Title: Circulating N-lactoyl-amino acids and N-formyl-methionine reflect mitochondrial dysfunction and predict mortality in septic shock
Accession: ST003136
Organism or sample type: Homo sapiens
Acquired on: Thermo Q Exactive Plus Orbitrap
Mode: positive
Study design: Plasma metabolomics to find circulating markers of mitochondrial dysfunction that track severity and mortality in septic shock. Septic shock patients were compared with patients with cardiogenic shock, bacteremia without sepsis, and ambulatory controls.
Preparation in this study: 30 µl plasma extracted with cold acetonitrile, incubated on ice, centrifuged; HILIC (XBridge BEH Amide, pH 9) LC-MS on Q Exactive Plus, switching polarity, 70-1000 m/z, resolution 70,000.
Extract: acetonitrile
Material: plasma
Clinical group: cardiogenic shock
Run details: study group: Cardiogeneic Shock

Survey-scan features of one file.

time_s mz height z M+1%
278 128.953 3.9e5 - -
278 260.149 1.4e5 - -
278 96.922 1.4e5 - -
278 97.040 1.1e5 - -
278 107.967 6.9e4 - -
279 273.121 7.3e5 - -
279 102.091 3.6e5 - -
279 236.162 3.4e5 - -
279 249.181 3.2e5 - -
279 328.138 1.7e5 - -
279 334.159 1.2e5 - -
279 128.107 8.5e4 - -
279 184.046 6.5e4 - -
279 339.037 6.4e4 - -
279 245.037 6.3e4 - -
280 247.201 5.5e5 - -
280 317.056 1.7e5 - -
280 195.088 1.1e5 - -
280 258.144 1.0e5 - -
280 343.927 8.4e4 - -
280 400.201 7.0e4 - -
280 110.060 6.9e4 - -
280 93.021 5.8e4 - -
282 118.078 5.5e5 - -
282 181.028 1.0e5 - -
283 202.155 4.1e5 - -
283 490.989 2.9e5 - -
283 118.098 1.7e5 - -
283 350.120 1.2e5 - -
283 267.929 8.6e4 - -
283 104.091 6.4e4 - -
284 88.076 5.9e5 - -
284 177.134 3.8e5 - -
284 156.077 3.1e5 - -
284 178.086 3.1e5 - -
284 98.096 1.8e5 - -
284 616.070 1.8e5 1 25
284 821.090 9.3e4 - -
284 485.195 8.8e4 - -
284 450.968 7.4e4 - -
284 472.950 6.8e4 - -
284 147.117 6.5e4 - -
284 85.040 4.1e4 - -
285 427.023 5.9e5 1 11
285 799.109 5.1e5 1 29
285 244.079 3.4e5 - -
285 243.984 2.6e5 - -
285 258.108 2.3e5 - -
285 116.107 2.2e5 - -
285 377.175 2.0e5 - -
285 126.066 1.9e5 - -
285 643.379 1.8e5 - -
285 638.052 1.7e5 - -
285 72.081 1.7e5 - -
285 449.005 1.6e5 - -
285 815.082 9.9e4 - -
285 251.196 9.4e4 - -
285 237.058 9.2e4 - -
285 311.037 9.0e4 - -
285 141.040 8.4e4 - -
285 249.992 3.8e4 - -
286 134.117 6.2e5 1 7
286 307.026 5.2e5 - -
286 148.114 2.1e5 - -
286 206.028 1.9e5 - -
286 183.078 1.8e5 - -
286 843.073 1.5e5 - -
286 306.030 1.3e5 - -
286 185.004 1.2e5 - -
286 137.060 1.2e5 - -
286 323.000 8.4e4 - -
286 385.003 6.9e4 - -
286 200.986 6.2e4 - -
286 786.598 4.9e4 - -
286 348.068 4.8e4 - -
286 359.135 4.8e4 - -
286 214.089 4.6e4 - -
286 178.035 4.5e4 - -
286 176.111 4.5e4 - -
286 164.070 4.4e4 - -
286 386.124 4.3e4 - -
288 204.063 4.0e5 1 9
288 118.065 3.5e5 - -
288 226.045 3.4e5 1 11
288 349.073 2.6e5 - -
288 121.065 2.5e5 - -
288 168.044 1.4e5 - -
288 241.079 1.3e5 - -
288 495.075 1.3e5 - -
288 107.049 1.2e5 - -
288 190.025 1.2e5 - -
288 168.063 9.1e4 - -
288 134.060 8.9e4 - -
288 103.054 8.0e4 - -
288 200.996 7.2e4 - -
288 194.045 6.8e4 - -
288 494.078 6.8e4 - -
288 286.128 6.8e4 - -
288 150.055 6.4e4 - -
288 146.060 4.6e4 - -
288 438.233 4.3e4 - -
288 365.046 3.9e4 - -
288 199.169 3.5e4 - -
289 245.947 5.0e5 - -
289 408.073 2.9e5 - -
289 517.186 1.8e5 1 36
289 383.057 1.3e5 - -
289 413.083 1.0e5 - -
289 246.095 9.6e4 - -
289 197.053 8.5e4 - -
289 165.991 8.4e4 - -
289 261.921 8.3e4 - -
289 216.027 7.6e4 - -
289 247.943 5.0e4 - -
289 122.096 4.1e4 - -
289 363.088 3.0e4 - -
290 201.984 7.0e5 1 4
290 486.186 5.6e5 1 33
290 390.105 3.5e5 - -
290 407.075 3.0e5 - -
290 144.009 2.3e5 - -
290 223.965 2.1e5 - -
290 90.091 1.6e5 - -
290 221.075 1.6e5 - -
290 187.107 1.4e5 - -
290 181.046 1.1e5 - -
290 406.079 8.3e4 - -
290 281.030 7.6e4 - -
290 101.071 7.4e4 - -
290 279.083 7.4e4 - -
290 120.011 7.1e4 - -
290 246.108 6.6e4 - -
290 579.150 5.4e4 - -
290 148.039 3.2e4 - -
290 130.069 3.0e4 - -
291 337.109 1.8e5 - -
291 169.058 1.8e5 - -
291 319.062 1.7e5 - -
291 307.095 1.0e5 - -
291 175.071 9.9e4 - -
291 147.076 9.8e4 - -
291 327.045 8.3e4 - -
291 118.044 7.6e4 - -
291 206.150 7.2e4 - -
291 360.112 6.4e4 - -
291 163.060 3.1e4 - -
292 119.083 4.9e5 - -
292 136.043 4.7e5 - -
292 74.024 4.6e5 - -
292 188.103 4.0e5 - -
292 114.066 3.6e5 - -
292 155.081 3.1e5 - -
292 115.061 2.5e5 - -
292 118.096 1.7e5 - -
292 162.050 1.6e5 - -
292 104.082 1.6e5 - -
292 337.142 9.8e4 - -
292 599.009 8.8e4 - -
292 305.064 8.1e4 - -
292 237.087 7.3e4 - -
292 315.104 5.9e4 - -
292 96.081 5.3e4 - -
292 89.079 4.1e4 - -
294 118.083 7.7e5 - -
294 212.103 6.0e5 - -
294 160.097 5.0e5 - -
294 129.066 4.1e5 - -
294 273.018 3.8e5 - -
294 98.035 3.2e5 - -
294 130.050 3.1e5 - -
294 315.127 3.1e5 - -
294 163.978 1.8e5 - -
294 99.066 1.3e5 - -
294 73.078 1.0e5 - -
294 137.027 1.0e5 - -
294 136.062 9.2e4 - -
294 283.082 8.2e4 - -
294 282.114 7.4e4 2 42
294 601.265 7.3e4 - -
294 159.064 5.6e4 - -
294 190.107 5.6e4 - -
294 245.124 5.3e4 - -
294 496.339 4.7e4 - -
294 555.092 4.6e4 - -
294 139.098 4.6e4 - -
294 563.221 4.6e4 - -
294 539.021 4.2e4 - -
294 172.097 4.0e4 - -
294 154.061 4.0e4 - -
294 275.014 3.5e4 - -
294 103.087 3.5e4 - -
295 108.011 5.8e5 - -
295 493.130 5.2e5 1 14
295 795.058 3.1e5 - -
295 165.066 2.9e5 - -
295 127.021 2.8e5 - -
295 648.062 2.5e5 - -
295 618.144 2.4e5 - -
295 501.065 2.4e5 - -
295 670.043 2.1e5 1 35
